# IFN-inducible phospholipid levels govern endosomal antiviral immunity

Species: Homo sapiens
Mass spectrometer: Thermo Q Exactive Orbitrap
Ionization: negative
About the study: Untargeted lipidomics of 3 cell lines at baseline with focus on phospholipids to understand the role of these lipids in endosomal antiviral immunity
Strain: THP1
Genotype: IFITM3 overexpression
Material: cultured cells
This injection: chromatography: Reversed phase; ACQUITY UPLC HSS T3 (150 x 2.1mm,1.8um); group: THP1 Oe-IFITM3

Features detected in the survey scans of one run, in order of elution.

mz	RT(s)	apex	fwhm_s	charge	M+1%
819.522	620	9.6e4	7	1	46
397.334	620	2.8e4	7	-	-
925.524	620	1.4e4	8	-	-
240.872	620	1.2e4	25	-	-
575.187	620	9.5e3	39	-	-
253.182	620	7.3e3	12	-	-
522.325	621	1.0e5	6	-	-
687.581	621	1.0e5	6	1	57
671.524	621	1.0e5	4	-	-
201.889	621	9.9e4	6	-	-
450.247	621	9.3e4	6	-	-
674.499	621	8.2e4	4	-	-
459.228	621	7.3e4	6	-	-
495.306	621	7.3e4	6	-	-
367.227	621	7.2e4	6	-	-
447.272	621	6.7e4	6	-	-
515.219	621	6.4e4	40	1	40
607.428	621	6.0e4	6	1	46
446.210	621	5.9e4	6	-	-
381.242	621	5.7e4	6	-	-
445.212	621	5.5e4	7	-	-
419.241	621	4.8e4	10	1	32
460.227	621	4.7e4	6	-	-
389.280	621	4.6e4	6	-	-
427.239	621	4.5e4	6	-	-
685.405	621	4.0e4	6	-	-
384.217	621	3.8e4	4	-	-
423.228	621	3.6e4	7	-	-
795.523	621	3.5e4	13	1	37
807.605	621	3.5e4	6	1	57
561.225	621	3.5e4	62	-	-
441.255	621	3.1e4	7	-	-
209.949	621	3.1e4	85	-	-
436.231	621	3.0e4	7	-	-
447.207	621	3.0e4	4	-	-
461.223	621	2.8e4	4	-	-
617.425	621	2.7e4	4	-	-
465.177	621	2.7e4	7	-	-
431.196	621	2.6e4	11	-	-
421.301	621	2.6e4	7	-	-
